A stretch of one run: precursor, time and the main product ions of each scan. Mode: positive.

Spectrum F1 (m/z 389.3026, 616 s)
[
149.023 -> I=100
150.026 -> I=11
167.035 -> I=16
168.035 -> I=5
389.300 -> I=9
]

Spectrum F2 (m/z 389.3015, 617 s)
[
130.158 -> I=6
149.023 -> I=100
150.026 -> I=11
167.035 -> I=17
389.299 -> I=8
]

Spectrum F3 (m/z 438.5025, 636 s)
[
421.346 -> I=15
438.501 -> I=100
]

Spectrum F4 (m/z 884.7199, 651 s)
[
227.195 -> I=12
311.126 -> I=5
448.224 -> I=5
452.218 -> I=8
453.362 -> I=6
455.306 -> I=7
459.215 -> I=6
476.213 -> I=6
503.249 -> I=8
531.239 -> I=28
532.244 -> I=10
536.242 -> I=6
548.250 -> I=21
549.246 -> I=39
550.251 -> I=6
559.234 -> I=28
560.233 -> I=14
591.260 -> I=100
592.263 -> I=47
593.269 -> I=6
608.261 -> I=20
609.273 -> I=58
610.269 -> I=15
800.690 -> I=6
869.553 -> I=14
870.553 -> I=6
882.558 -> I=5
]

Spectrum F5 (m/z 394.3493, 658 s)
[
134.097 -> I=18
135.100 -> I=2
322.254 -> I=4
323.261 -> I=4
394.350 -> I=100
]

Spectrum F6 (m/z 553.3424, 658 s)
[
275.085 -> I=12
441.216 -> I=7
442.224 -> I=7
497.279 -> I=100
498.280 -> I=32
550.631 -> I=5
551.357 -> I=8
551.560 -> I=5
551.635 -> I=8
]

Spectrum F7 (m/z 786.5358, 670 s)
[
123.092 -> I=13
124.087 -> I=100
125.088 -> I=11
337.102 -> I=7
338.108 -> I=7
495.265 -> I=7
551.315 -> I=7
663.451 -> I=5
]

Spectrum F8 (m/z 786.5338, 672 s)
[
123.091 -> I=10
124.087 -> I=100
125.087 -> I=13
495.268 -> I=6
663.449 -> I=8
]

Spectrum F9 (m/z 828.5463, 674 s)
[
124.087 -> I=22
148.086 -> I=9
162.105 -> I=10
162.132 -> I=7
162.998 -> I=5
163.095 -> I=7
163.125 -> I=11
164.116 -> I=10
165.113 -> I=77
166.097 -> I=100
167.082 -> I=11
167.098 -> I=16
167.122 -> I=6
168.112 -> I=7
170.129 -> I=5
685.437 -> I=9
686.440 -> I=5
687.441 -> I=5
825.693 -> I=7
]

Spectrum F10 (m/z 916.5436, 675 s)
[
172.097 -> I=29
251.126 -> I=4
254.100 -> I=100
255.103 -> I=20
256.103 -> I=6
257.144 -> I=6
257.180 -> I=6
341.207 -> I=6
565.243 -> I=5
607.261 -> I=5
685.434 -> I=29
686.436 -> I=15
687.431 -> I=7
]

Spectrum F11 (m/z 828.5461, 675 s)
[
107.058 -> I=5
124.087 -> I=17
125.089 -> I=8
148.085 -> I=18
162.102 -> I=8
163.098 -> I=10
164.084 -> I=8
164.117 -> I=14
165.113 -> I=61
166.097 -> I=100
167.082 -> I=9
167.100 -> I=21
168.112 -> I=13
169.106 -> I=5
685.428 -> I=10
686.438 -> I=7
825.684 -> I=9
826.689 -> I=7
]

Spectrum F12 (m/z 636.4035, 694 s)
[
156.137 -> I=7
259.112 -> I=25
260.118 -> I=5
275.108 -> I=14
276.108 -> I=5
431.247 -> I=100
432.251 -> I=36
433.242 -> I=17
]

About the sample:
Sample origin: Cyanobacteria
MS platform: maXis
Study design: A library of fractions from cyanobacterial collections was profiled by LC-MS/MS for natural product discovery on plates 32, 33 and 34. Runs are fractions of different collections plus solvent blanks; no experimental groups are compared.
Title: Cyanobacteria Plate 32 33 34
Accession: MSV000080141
